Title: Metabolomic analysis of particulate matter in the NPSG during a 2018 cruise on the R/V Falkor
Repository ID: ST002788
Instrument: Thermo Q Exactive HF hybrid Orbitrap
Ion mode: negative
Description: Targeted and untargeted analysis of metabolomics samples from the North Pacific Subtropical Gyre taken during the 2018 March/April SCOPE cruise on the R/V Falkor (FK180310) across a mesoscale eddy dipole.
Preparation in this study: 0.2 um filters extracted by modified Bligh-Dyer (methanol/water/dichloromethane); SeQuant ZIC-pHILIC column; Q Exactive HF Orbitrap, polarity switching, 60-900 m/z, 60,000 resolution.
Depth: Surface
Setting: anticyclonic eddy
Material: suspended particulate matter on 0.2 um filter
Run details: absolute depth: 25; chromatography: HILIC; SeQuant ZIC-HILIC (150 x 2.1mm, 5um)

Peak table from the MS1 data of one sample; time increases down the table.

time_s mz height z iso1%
1219 108.006 1.8e5 - -
1220 682.766 3.9e5 - -
1220 94.029 2.7e5 - -
1220 591.806 2.6e5 - -
1220 173.046 2.6e5 - -
1220 593.808 2.4e5 - -
1220 113.034 2.4e5 - -
1220 108.056 2.1e5 - -
1220 143.070 2.0e5 - -
1220 529.829 1.9e5 - -
1220 72.008 1.7e5 - -
1220 178.061 1.4e5 - -
1221 705.797 3.7e5 - -
1221 239.929 2.9e5 - -
1221 95.985 2.9e5 - -
1221 257.930 2.7e5 - -
1221 692.782 2.2e5 - -
1221 398.361 2.1e5 - -
1221 683.817 2.0e5 - -
1221 777.757 1.8e5 - -
1221 61.009 1.8e5 - -
1221 442.867 5.0e5 - -
1221 111.055 4.6e5 - -
1221 177.077 3.1e5 - -
1221 93.033 3.0e5 - -
1221 569.814 2.9e5 - -
1221 735.748 2.9e5 - -
1221 564.795 2.7e5 - -
1221 166.061 2.1e5 - -
1221 134.071 2.0e5 - -
1222 150.066 5.2e5 - -
1222 617.775 2.5e5 - -
1222 481.846 1.9e5 - -
1222 121.028 1.9e5 - -
1222 187.955 1.4e5 - -
1223 110.035 4.5e5 - -
1223 144.056 2.9e5 - -
1223 114.935 2.7e5 - -
1223 146.071 2.4e5 - -
1223 610.795 2.2e5 - -
1223 747.748 2.1e5 - -
1223 760.083 1.9e5 - -
1223 630.769 1.5e5 - -
1224 470.837 5.9e5 - -
1224 90.009 5.8e5 - -
1224 780.746 4.9e5 - -
1224 60.869 4.5e5 - -
1224 629.781 3.7e5 - -
1224 716.756 3.1e5 - -
1224 139.975 3.0e5 - -
1224 540.806 2.5e5 - -
1224 123.019 1.8e5 - -
1224 210.078 1.2e5 - -
1225 61.001 6.9e5 - -
1225 767.413 3.4e5 - -
1225 82.974 2.6e5 - -
1225 380.890 2.4e5 - -
1225 527.831 2.3e5 - -
1225 825.227 2.1e5 - -
1225 568.304 2.0e5 - -
1225 237.932 2.0e5 - -
1225 822.753 1.9e5 - -
1225 525.832 1.9e5 - -
1225 186.972 1.7e5 - -
1225 206.937 1.5e5 - -
1226 458.829 4.4e5 - -
1226 284.408 4.1e5 - -
1226 246.904 3.3e5 - -
1226 272.901 3.1e5 - -
1226 61.036 2.4e5 - -
1226 81.014 1.6e5 - -
1226 681.435 1.5e5 - -
1226 100.039 1.4e5 - -
1227 138.940 6.5e5 - -
1227 302.891 5.3e5 - -
1227 284.898 4.6e5 - -
1227 646.791 2.8e5 - -
1227 671.793 2.7e5 - -
1227 251.919 2.5e5 - -
1227 425.843 1.9e5 - -
1227 653.793 1.7e5 - -
1228 182.931 6.7e5 - -
1228 526.845 5.0e5 - -
1228 206.911 2.8e5 - -
1228 398.360 2.8e5 - -
1228 575.788 2.7e5 - -
1228 818.716 2.6e5 - -
1228 511.810 2.2e5 - -
1228 689.442 2.1e5 - -
1229 569.314 3.4e5 - -
1229 383.856 2.9e5 - -
1229 180.931 2.3e5 - -
1229 256.236 2.3e5 - -
1229 761.251 2.2e5 - -
1229 225.968 1.7e5 - -
1229 116.958 6.2e5 - -
1229 576.801 5.0e5 - -
1229 651.784 4.5e5 - -
1229 724.774 3.5e5 - -
1229 622.794 2.1e5 - -
1229 841.704 1.9e5 - -
1229 326.852 1.6e5 - -
1230 288.896 4.9e5 - -
1230 379.875 1.7e5 - -
1231 186.078 3.0e5 - -
1231 311.882 2.0e5 - -
1231 139.050 1.7e5 - -
1232 432.816 3.1e5 - -
1232 492.836 2.9e5 - -
1232 345.378 2.7e5 - -
1232 670.761 2.6e5 - -
1232 375.923 1.7e5 - -
1234 439.856 3.8e5 - -
1234 682.766 2.8e5 - -
1234 708.768 2.3e5 - -
1234 366.844 2.1e5 - -
1234 196.935 2.0e5 - -
1234 514.820 1.9e5 - -
1234 610.291 1.6e5 - -
1235 390.870 4.8e5 - -
1235 727.250 3.2e5 - -
1235 800.730 2.5e5 - -
1235 312.893 2.2e5 - -
1235 190.073 2.0e5 - -
1236 622.296 2.5e5 - -
1236 288.920 1.7e5 - -
1237 523.819 6.3e5 - -
1237 418.841 3.1e5 - -
1237 351.874 2.5e5 - -
1237 674.773 6.6e5 - -
1237 190.943 4.7e5 - -
1237 61.017 4.0e5 - -
1237 312.876 3.3e5 - -
1237 101.023 2.2e5 - -
1237 504.324 2.2e5 - -
1237 121.028 1.8e5 - -
1238 372.878 3.6e5 - -
1238 61.009 1.7e5 - -
1239 60.870 6.1e5 - -
1239 641.283 2.8e5 - -
1239 747.748 2.7e5 - -
1239 830.050 2.4e5 - -
1239 323.899 1.6e5 - -
1240 526.845 5.7e5 - -
1240 683.816 3.2e5 - -
1240 60.957 3.0e5 - -
1240 405.847 2.7e5 - -
1240 618.811 2.2e5 - -
1240 529.831 2.0e5 - -
1240 206.928 1.9e5 - -
1240 727.783 1.7e5 - -
1240 287.924 1.3e5 - -
1241 780.741 5.4e5 - -
1241 668.764 4.8e5 - -
1241 674.268 3.1e5 1 62
1241 704.764 3.1e5 - -
1241 182.988 2.1e5 - -
1241 219.175 2.0e5 - -
1241 780.233 1.8e5 - -
1241 80.916 1.6e5 - -
1242 569.314 4.8e5 - -
1242 694.766 3.9e5 - -
1242 630.833 3.1e5 - -
1242 681.753 2.8e5 - -
1242 568.304 2.4e5 - -
1242 757.748 2.4e5 - -
1242 885.696 2.2e5 - -
1242 354.859 2.1e5 - -
1242 789.780 2.1e5 - -
1242 524.808 1.9e5 - -
1242 878.709 1.5e5 - -
1243 599.833 3.7e5 - -
1243 402.373 3.0e5 - -
1243 811.763 2.9e5 - -
1243 644.299 2.6e5 - -
1243 398.360 1.9e5 - -
1244 124.971 3.0e5 - -
1244 273.925 2.6e5 - -
1245 689.439 2.8e5 - -
1246 171.960 4.1e5 - -
1246 671.792 3.4e5 - -
1246 82.974 2.8e5 - -
1246 297.923 1.7e5 - -
1246 557.307 1.6e5 - -
1247 131.035 6.5e5 - -
1247 171.067 5.2e5 - -
1247 90.009 4.6e5 - -
1247 119.024 3.8e5 - -
1247 152.046 2.6e5 - -
1247 146.035 2.5e5 - -
1247 164.046 2.2e5 - -
1247 800.729 2.1e5 - -
1247 67.029 1.3e5 - -
1248 496.337 6.6e5 - -
1248 580.312 5.9e5 - -
1248 534.816 3.8e5 - -
1248 688.765 3.6e5 - -
1248 593.808 3.2e5 - -
1248 730.785 2.5e5 - -
1248 845.727 2.3e5 - -
